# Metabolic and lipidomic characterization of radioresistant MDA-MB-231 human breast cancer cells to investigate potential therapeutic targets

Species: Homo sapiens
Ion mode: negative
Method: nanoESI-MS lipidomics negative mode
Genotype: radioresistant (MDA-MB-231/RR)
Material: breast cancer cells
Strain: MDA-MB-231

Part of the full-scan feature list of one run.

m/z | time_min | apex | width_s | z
805.1 | 0.02 | 3.5e3 | 4 | -
616.2 | 0.02 | 5.6e3 | 1 | -
510.1 | 0.02 | 2.8e3 | 5 | -
534.6 | 0.03 | 6.2e3 | 1 | -
607.2 | 0.03 | 5.6e3 | 2 | -
566.5 | 0.03 | 5.8e3 | 1 | -
512.1 | 0.03 | 3.0e3 | 6 | -
554.5 | 0.03 | 3.1e3 | 3 | -
549.1 | 0.03 | 3.4e3 | 6 | -
510.9 | 0.03 | 4.6e3 | 6 | -
635.9 | 0.03 | 2.9e3 | 2 | -
593.5 | 0.04 | 3.7e3 | 1 | -
844.4 | 0.04 | 2.9e3 | 5 | -
615.5 | 0.04 | 5.4e3 | 4 | -
510.3 | 0.04 | 3.4e3 | 8 | -
634.9 | 0.04 | 2.8e3 | 5 | -
766.7 | 0.04 | 2.8e3 | 1 | -
568.1 | 0.04 | 6.8e3 | 6 | -
775.6 | 0.04 | 3.9e3 | 2 | -
834.9 | 0.04 | 2.8e3 | 1 | -
761.5 | 0.04 | 5.9e3 | 2 | -
887.8 | 0.04 | 5.3e3 | 1 | 1
721.6 | 0.04 | 3.1e3 | 2 | -
553.1 | 0.04 | 2.7e3 | 2 | -
633.1 | 0.04 | 4.3e3 | 3 | -
508.7 | 0.04 | 4.0e3 | 1 | -
1068.7 | 0.04 | 3.6e3 | 5 | -
597.8 | 0.04 | 3.3e3 | 3 | -
885.0 | 0.05 | 3.4e3 | 2 | -
818.6 | 0.05 | 3.7e3 | 1 | -
746.5 | 0.05 | 3.3e3 | 5 | -
812.5 | 0.05 | 3.1e3 | 1 | -
511.5 | 0.05 | 3.0e3 | 1 | -
772.5 | 0.05 | 2.7e3 | 5 | -
560.7 | 0.05 | 5.3e3 | 2 | -
1066.2 | 0.05 | 3.8e3 | 7 | -
641.2 | 0.05 | 2.8e3 | 11 | -
722.5 | 0.05 | 4.8e3 | 1 | -
791.3 | 0.05 | 3.1e3 | 3 | -
832.4 | 0.05 | 2.8e3 | 5 | -
765.6 | 0.05 | 2.7e3 | 3 | -
614.0 | 0.06 | 4.9e3 | 7 | -
819.6 | 0.06 | 3.7e3 | 1 | -
632.2 | 0.06 | 3.7e3 | 3 | -
1039.2 | 0.06 | 2.8e3 | 5 | -
583.6 | 0.06 | 4.8e3 | 2 | -
591.3 | 0.06 | 3.3e3 | 5 | -
1065.0 | 0.06 | 3.2e3 | 3 | -
1037.7 | 0.06 | 3.1e3 | 1 | -
783.3 | 0.06 | 2.9e3 | 4 | -
553.1 | 0.06 | 3.0e3 | 1 | -
863.3 | 0.06 | 3.0e3 | 1 | -
773.6 | 0.06 | 2.9e3 | 3 | -
1061.7 | 0.06 | 2.8e3 | 2 | -
751.5 | 0.06 | 2.7e3 | 5 | -
556.8 | 0.06 | 5.2e3 | 6 | -
883.6 | 0.06 | 3.9e3 | 3 | 1
569.4 | 0.06 | 3.7e3 | 2 | -
767.6 | 0.06 | 3.4e3 | 3 | -
774.2 | 0.06 | 3.1e3 | 3 | -
628.1 | 0.06 | 2.7e3 | 4 | -
559.0 | 0.07 | 6.3e3 | 1 | -
590.0 | 0.07 | 5.5e3 | 2 | -
762.6 | 0.07 | 3.6e3 | 3 | -
861.6 | 0.07 | 3.3e3 | 6 | -
589.5 | 0.07 | 3.0e3 | 3 | -
862.6 | 0.07 | 2.9e3 | 6 | -
720.6 | 0.07 | 2.8e3 | 3 | -
538.7 | 0.07 | 5.2e3 | 4 | -
864.5 | 0.07 | 3.7e3 | 5 | 1
766.6 | 0.07 | 3.5e3 | 1 | -
844.6 | 0.07 | 3.5e3 | 3 | -
599.6 | 0.07 | 3.4e3 | 2 | -
757.4 | 0.07 | 3.0e3 | 3 | -
716.6 | 0.07 | 2.9e3 | 2 | -
612.2 | 0.07 | 6.0e3 | 7 | -
592.9 | 0.07 | 4.4e3 | 5 | -
548.0 | 0.07 | 3.2e3 | 9 | -
623.1 | 0.07 | 3.2e3 | 6 | -
834.0 | 0.07 | 3.0e3 | 3 | -
1054.5 | 0.07 | 2.8e3 | 4 | 1
508.6 | 0.07 | 3.3e3 | 4 | -
1039.7 | 0.07 | 3.2e3 | 7 | -
833.2 | 0.07 | 3.0e3 | 2 | -
820.4 | 0.07 | 2.9e3 | 7 | -
866.5 | 0.07 | 2.8e3 | 5 | -
593.6 | 0.07 | 6.7e3 | 1 | -
558.9 | 0.07 | 6.5e3 | 4 | -
592.1 | 0.07 | 6.4e3 | 5 | -
748.6 | 0.07 | 6.2e3 | 7 | 1
569.2 | 0.07 | 3.7e3 | 5 | -
534.1 | 0.07 | 3.4e3 | 3 | -
1064.2 | 0.07 | 3.1e3 | 2 | -
777.7 | 0.07 | 3.0e3 | 2 | -
1088.5 | 0.07 | 2.8e3 | 6 | -
580.2 | 0.08 | 5.6e3 | 10 | -
617.8 | 0.08 | 3.3e3 | 1 | -
596.4 | 0.08 | 5.5e3 | 1 | -
597.2 | 0.08 | 5.3e3 | 7 | -
873.6 | 0.08 | 2.8e3 | 1 | 1
1058.5 | 0.08 | 2.8e3 | 4 | -
624.0 | 0.08 | 2.7e3 | 10 | -
1061.2 | 0.08 | 2.7e3 | 4 | -
583.2 | 0.08 | 6.8e3 | 7 | -
807.2 | 0.08 | 6.4e3 | 5 | -
595.6 | 0.08 | 5.7e3 | 3 | -
607.7 | 0.08 | 5.1e3 | 6 | -
759.3 | 0.08 | 4.7e3 | 10 | -
1063.2 | 0.08 | 2.9e3 | 3 | -
813.5 | 0.08 | 2.8e3 | 4 | -
773.6 | 0.08 | 2.8e3 | 5 | -
805.3 | 0.08 | 4.6e3 | 3 | -
540.3 | 0.08 | 3.7e3 | 1 | -
889.6 | 0.08 | 3.1e3 | 4 | 1
1031.1 | 0.08 | 3.0e3 | 1 | 1
590.0 | 0.09 | 6.3e3 | 5 | -
863.6 | 0.09 | 4.4e3 | 4 | 1
552.3 | 0.09 | 3.5e3 | 1 | -
1038.4 | 0.09 | 3.1e3 | 2 | -
1059.7 | 0.09 | 3.1e3 | 9 | -
1055.7 | 0.09 | 2.9e3 | 6 | -
792.5 | 0.09 | 2.7e3 | 2 | -
534.4 | 0.09 | 4.3e3 | 2 | -
721.5 | 0.09 | 4.2e3 | 6 | -
776.6 | 0.09 | 3.3e3 | 3 | -
628.1 | 0.09 | 2.7e3 | 8 | 1
539.0 | 0.09 | 6.1e3 | 6 | -
577.7 | 0.09 | 5.0e3 | 1 | -
1063.8 | 0.09 | 3.3e3 | 4 | -
718.5 | 0.09 | 6.5e3 | 2 | -
784.6 | 0.09 | 4.8e3 | 8 | -
818.6 | 0.09 | 4.4e3 | 1 | -
1058.9 | 0.09 | 2.9e3 | 7 | -
600.0 | 0.09 | 3.8e3 | 3 | -
809.3 | 0.10 | 4.3e3 | 3 | -
865.5 | 0.10 | 3.1e3 | 8 | -
1065.9 | 0.10 | 3.0e3 | 1 | -
606.5 | 0.10 | 5.2e3 | 5 | -
590.2 | 0.10 | 4.9e3 | 3 | -
776.5 | 0.10 | 3.6e3 | 8 | 1
578.8 | 0.10 | 3.5e3 | 4 | -
599.4 | 0.10 | 3.9e3 | 1 | -
809.8 | 0.10 | 3.1e3 | 1 | -
627.2 | 0.10 | 3.0e3 | 6 | -
764.5 | 0.10 | 3.0e3 | 6 | -
509.4 | 0.10 | 4.2e3 | 2 | -
838.5 | 0.10 | 3.2e3 | 14 | -
816.2 | 0.10 | 3.2e3 | 7 | 1
578.3 | 0.10 | 6.7e3 | 6 | -
509.0 | 0.10 | 4.9e3 | 6 | -
593.3 | 0.10 | 4.2e3 | 5 | -
775.6 | 0.10 | 3.6e3 | 5 | -
576.9 | 0.10 | 3.5e3 | 4 | -
654.3 | 0.10 | 2.9e3 | 6 | -
588.3 | 0.11 | 4.9e3 | 3 | -
863.7 | 0.11 | 4.4e3 | 2 | -
774.5 | 0.11 | 3.7e3 | 7 | -
1062.6 | 0.11 | 3.2e3 | 4 | -
1060.6 | 0.11 | 3.1e3 | 4 | 1
601.0 | 0.11 | 3.1e3 | 9 | -
648.1 | 0.11 | 2.9e3 | 10 | -
637.3 | 0.11 | 2.8e3 | 6 | -
616.3 | 0.11 | 5.4e3 | 3 | -
722.5 | 0.11 | 3.4e3 | 4 | 1
693.6 | 0.11 | 3.1e3 | 6 | -
789.2 | 0.11 | 6.4e3 | 4 | -
538.2 | 0.11 | 5.5e3 | 9 | -
534.2 | 0.11 | 3.7e3 | 3 | -
639.9 | 0.11 | 3.7e3 | 8 | -
599.6 | 0.11 | 3.6e3 | 8 | -
746.5 | 0.11 | 2.9e3 | 4 | -
630.7 | 0.11 | 2.8e3 | 2 | -
835.7 | 0.11 | 3.6e3 | 2 | -
605.8 | 0.11 | 3.1e3 | 2 | -
1041.6 | 0.11 | 2.9e3 | 4 | -
750.7 | 0.11 | 2.8e3 | 1 | -
1071.3 | 0.11 | 2.8e3 | 2 | -
818.6 | 0.12 | 5.8e3 | 1 | -
1057.6 | 0.12 | 3.4e3 | 2 | -
512.3 | 0.12 | 2.9e3 | 1 | -
532.8 | 0.12 | 2.7e3 | 2 | -
818.4 | 0.12 | 6.4e3 | 6 | -
607.1 | 0.12 | 5.7e3 | 6 | -
789.7 | 0.12 | 5.5e3 | 4 | -
592.1 | 0.12 | 5.4e3 | 7 | -
549.2 | 0.12 | 3.6e3 | 6 | -
634.2 | 0.12 | 3.5e3 | 10 | -
832.7 | 0.12 | 3.1e3 | 1 | -
1065.9 | 0.12 | 2.9e3 | 1 | -
1089.4 | 0.12 | 2.8e3 | 8 | 1
887.6 | 0.12 | 6.4e3 | 6 | -
790.7 | 0.12 | 5.1e3 | 4 | -
552.1 | 0.12 | 4.0e3 | 8 | -
581.2 | 0.12 | 3.7e3 | 7 | -
551.4 | 0.12 | 2.9e3 | 2 | -
864.5 | 0.12 | 2.9e3 | 5 | -
626.4 | 0.12 | 2.9e3 | 1 | 1
577.7 | 0.12 | 5.2e3 | 2 | -
597.2 | 0.12 | 4.9e3 | 6 | -
1062.3 | 0.12 | 3.1e3 | 3 | -
540.1 | 0.12 | 4.3e3 | 7 | -
577.1 | 0.12 | 3.5e3 | 8 | -
1030.3 | 0.12 | 2.7e3 | 6 | -
582.5 | 0.13 | 6.7e3 | 16 | -
792.4 | 0.13 | 2.9e3 | 7 | 1
560.8 | 0.13 | 6.8e3 | 10 | -
598.1 | 0.13 | 4.0e3 | 9 | -
1040.4 | 0.13 | 3.8e3 | 7 | -
785.1 | 0.13 | 5.8e3 | 4 | -
592.1 | 0.13 | 5.7e3 | 5 | -
626.1 | 0.13 | 4.1e3 | 5 | -
550.4 | 0.13 | 4.0e3 | 3 | -
745.5 | 0.13 | 3.1e3 | 8 | -
1087.9 | 0.13 | 2.8e3 | 15 | -
567.2 | 0.13 | 5.6e3 | 9 | -
580.0 | 0.13 | 5.0e3 | 2 | -
551.1 | 0.13 | 4.4e3 | 10 | -
861.6 | 0.13 | 3.7e3 | 5 | -
639.3 | 0.13 | 3.0e3 | 8 | -
620.2 | 0.13 | 2.8e3 | 4 | -
549.5 | 0.13 | 2.7e3 | 2 | -
596.4 | 0.13 | 5.7e3 | 1 | -
885.1 | 0.13 | 4.0e3 | 1 | -
784.1 | 0.13 | 3.9e3 | 4 | -
567.6 | 0.13 | 3.8e3 | 4 | -
558.0 | 0.13 | 3.7e3 | 7 | -
773.7 | 0.13 | 2.7e3 | 2 | -
718.6 | 0.14 | 6.6e3 | 5 | -
611.0 | 0.14 | 6.3e3 | 2 | -
575.8 | 0.14 | 5.1e3 | 2 | -
863.5 | 0.14 | 4.7e3 | 3 | -
819.4 | 0.14 | 4.2e3 | 6 | -
537.7 | 0.14 | 4.2e3 | 2 | -
775.5 | 0.14 | 4.0e3 | 6 | -
1065.7 | 0.14 | 3.8e3 | 3 | -
577.2 | 0.14 | 3.6e3 | 8 | -
1067.2 | 0.14 | 3.5e3 | 3 | -
833.9 | 0.14 | 3.4e3 | 4 | -
816.4 | 0.14 | 3.0e3 | 7 | -
790.4 | 0.14 | 6.5e3 | 7 | -
887.5 | 0.14 | 5.6e3 | 3 | -
593.4 | 0.14 | 5.0e3 | 3 | -
819.5 | 0.14 | 4.5e3 | 7 | 1
721.6 | 0.14 | 4.1e3 | 5 | -
764.5 | 0.14 | 3.8e3 | 4 | -
844.5 | 0.14 | 3.7e3 | 2 | -
722.5 | 0.14 | 3.3e3 | 3 | -
1060.8 | 0.14 | 3.1e3 | 8 | -
550.0 | 0.14 | 5.5e3 | 9 | -
614.0 | 0.14 | 4.8e3 | 10 | -
1039.2 | 0.14 | 3.7e3 | 2 | -
836.7 | 0.14 | 3.6e3 | 3 | -
887.1 | 0.14 | 3.4e3 | 1 | -
834.7 | 0.14 | 3.3e3 | 2 | -
555.8 | 0.14 | 3.2e3 | 1 | -
626.3 | 0.14 | 3.2e3 | 4 | -
1062.3 | 0.14 | 3.0e3 | 2 | -
601.4 | 0.14 | 2.7e3 | 2 | -
558.8 | 0.14 | 6.2e3 | 8 | -
568.3 | 0.14 | 6.1e3 | 3 | -
509.0 | 0.14 | 5.1e3 | 7 | -
719.6 | 0.14 | 4.7e3 | 9 | 1
718.7 | 0.14 | 4.2e3 | 1 | -
836.4 | 0.14 | 3.9e3 | 6 | -
746.5 | 0.14 | 3.9e3 | 2 | -
886.3 | 0.14 | 3.3e3 | 2 | -
533.1 | 0.14 | 3.2e3 | 4 | -
639.1 | 0.14 | 2.8e3 | 7 | -
830.3 | 0.14 | 2.7e3 | 3 | -
608.3 | 0.15 | 6.9e3 | 8 | -
785.3 | 0.15 | 6.7e3 | 1 | -
580.3 | 0.15 | 6.6e3 | 2 | -
576.1 | 0.15 | 6.2e3 | 10 | -
511.3 | 0.15 | 4.9e3 | 4 | 1
587.8 | 0.15 | 4.9e3 | 14 | -
615.3 | 0.15 | 4.3e3 | 5 | -
550.7 | 0.15 | 3.2e3 | 2 | -
693.5 | 0.15 | 3.0e3 | 3 | -
587.8 | 0.15 | 6.2e3 | 11 | 1
790.4 | 0.15 | 5.6e3 | 7 | -
806.4 | 0.15 | 4.2e3 | 5 | -
1038.4 | 0.15 | 3.3e3 | 11 | -
812.3 | 0.15 | 3.1e3 | 2 | -
643.2 | 0.15 | 2.9e3 | 3 | -
538.1 | 0.15 | 5.7e3 | 8 | -
805.3 | 0.15 | 3.9e3 | 3 | -
719.7 | 0.15 | 3.8e3 | 2 | -
634.3 | 0.15 | 3.1e3 | 7 | -
749.4 | 0.15 | 3.6e3 | 2 | -
831.6 | 0.15 | 3.2e3 | 9 | -
750.2 | 0.15 | 3.0e3 | 1 | -
773.7 | 0.15 | 2.7e3 | 1 | -
605.0 | 0.15 | 2.7e3 | 1 | -
539.1 | 0.15 | 6.6e3 | 14 | -
582.2 | 0.15 | 6.2e3 | 8 | -
511.1 | 0.15 | 5.3e3 | 9 | 1
1014.6 | 0.15 | 3.1e3 | 9 | -
625.8 | 0.15 | 3.0e3 | 2 | -
764.5 | 0.15 | 3.0e3 | 8 | -
745.6 | 0.16 | 3.9e3 | 10 | 1
579.9 | 0.16 | 3.4e3 | 1 | -
1014.1 | 0.16 | 2.8e3 | 2 | -
600.5 | 0.16 | 2.7e3 | 4 | -
589.9 | 0.16 | 5.4e3 | 3 | -
615.0 | 0.16 | 3.7e3 | 6 | -
512.3 | 0.16 | 2.9e3 | 1 | -
1060.6 | 0.16 | 2.8e3 | 4 | -
761.4 | 0.16 | 5.7e3 | 1 | -
632.1 | 0.16 | 4.0e3 | 7 | -
888.7 | 0.16 | 3.6e3 | 6 | -
640.3 | 0.16 | 2.8e3 | 1 | -
835.8 | 0.16 | 4.6e3 | 6 | -
774.5 | 0.16 | 3.7e3 | 1 | -
792.4 | 0.16 | 3.3e3 | 7 | 1
1031.8 | 0.16 | 2.7e3 | 5 | -
818.4 | 0.17 | 5.5e3 | 4 | -
863.6 | 0.17 | 4.2e3 | 3 | -
864.6 | 0.17 | 4.1e3 | 3 | -
640.0 | 0.17 | 3.7e3 | 7 | -
837.5 | 0.17 | 3.3e3 | 8 | 1
791.4 | 0.17 | 3.3e3 | 12 | -
642.0 | 0.17 | 3.1e3 | 4 | -
1069.0 | 0.17 | 2.9e3 | 9 | -
722.6 | 0.17 | 2.9e3 | 3 | -
765.5 | 0.17 | 2.8e3 | 7 | -
593.3 | 0.17 | 3.9e3 | 1 | -
599.9 | 0.17 | 3.8e3 | 5 | -
833.4 | 0.17 | 3.8e3 | 3 | -
744.6 | 0.17 | 3.1e3 | 9 | -
804.4 | 0.17 | 2.8e3 | 6 | -
578.3 | 0.17 | 6.9e3 | 7 | -
759.6 | 0.17 | 6.8e3 | 5 | -
612.9 | 0.17 | 5.0e3 | 8 | -
750.5 | 0.17 | 4.6e3 | 6 | -
767.5 | 0.17 | 4.0e3 | 5 | -
1062.2 | 0.17 | 3.7e3 | 11 | -
549.2 | 0.17 | 3.6e3 | 7 | -
816.3 | 0.17 | 3.1e3 | 10 | -
762.7 | 0.17 | 3.1e3 | 2 | -
534.3 | 0.17 | 3.0e3 | 1 | -
1047.4 | 0.17 | 2.8e3 | 1 | -
606.8 | 0.17 | 6.0e3 | 4 | -
835.5 | 0.17 | 5.5e3 | 6 | 1
631.0 | 0.17 | 4.1e3 | 10 | -
806.7 | 0.17 | 4.1e3 | 3 | -
618.3 | 0.17 | 3.4e3 | 2 | -
805.7 | 0.17 | 3.2e3 | 2 | -
593.6 | 0.18 | 5.6e3 | 1 | -
1040.5 | 0.18 | 4.7e3 | 10 | -
748.8 | 0.18 | 4.4e3 | 2 | -
583.6 | 0.18 | 4.0e3 | 1 | -
1062.8 | 0.18 | 2.9e3 | 4 | 1
631.5 | 0.18 | 2.9e3 | 3 | -
721.6 | 0.18 | 3.7e3 | 6 | -
783.5 | 0.18 | 3.6e3 | 4 | -
1066.5 | 0.18 | 3.5e3 | 1 | -
810.6 | 0.18 | 2.8e3 | 1 | -
535.8 | 0.18 | 6.1e3 | 7 | -
785.2 | 0.18 | 5.4e3 | 1 | -
552.1 | 0.18 | 4.2e3 | 9 | -
630.3 | 0.18 | 4.0e3 | 4 | -
598.3 | 0.18 | 3.8e3 | 4 | -
634.8 | 0.18 | 3.1e3 | 4 | -
534.0 | 0.18 | 3.1e3 | 4 | -
761.6 | 0.18 | 4.9e3 | 3 | -
557.5 | 0.18 | 3.7e3 | 10 | -
589.2 | 0.18 | 3.6e3 | 6 | -
766.7 | 0.18 | 3.4e3 | 3 | -
580.9 | 0.18 | 3.3e3 | 6 | -
617.4 | 0.18 | 3.2e3 | 1 | -
1012.5 | 0.18 | 2.9e3 | 3 | -
610.0 | 0.18 | 6.1e3 | 2 | -
887.5 | 0.18 | 5.1e3 | 3 | -
590.2 | 0.18 | 5.0e3 | 3 | -
762.4 | 0.18 | 4.6e3 | 10 | -
624.3 | 0.18 | 3.0e3 | 11 | -
633.7 | 0.18 | 2.9e3 | 6 | -
830.7 | 0.18 | 2.7e3 | 6 | -
511.0 | 0.19 | 4.4e3 | 7 | -
1064.4 | 0.19 | 3.4e3 | 7 | -
911.6 | 0.19 | 2.7e3 | 2 | -
638.2 | 0.19 | 2.7e3 | 2 | -
722.4 | 0.19 | 3.0e3 | 5 | -
886.3 | 0.19 | 2.9e3 | 2 | -
785.1 | 0.19 | 5.2e3 | 2 | -
863.5 | 0.19 | 3.9e3 | 1 | -
630.5 | 0.19 | 2.9e3 | 1 | -
568.1 | 0.19 | 6.9e3 | 4 | -
600.3 | 0.19 | 3.8e3 | 3 | -
599.2 | 0.19 | 3.2e3 | 9 | -
549.7 | 0.19 | 2.8e3 | 1 | -
810.4 | 0.19 | 3.9e3 | 10 | 1
719.8 | 0.19 | 3.9e3 | 1 | -
888.6 | 0.19 | 3.4e3 | 3 | 1
776.2 | 0.19 | 3.0e3 | 1 | -
611.9 | 0.20 | 5.8e3 | 3 | -
579.3 | 0.20 | 3.8e3 | 9 | -
836.3 | 0.20 | 3.7e3 | 4 | 1
888.8 | 0.20 | 2.7e3 | 1 | -
863.7 | 0.20 | 5.7e3 | 3 | 1
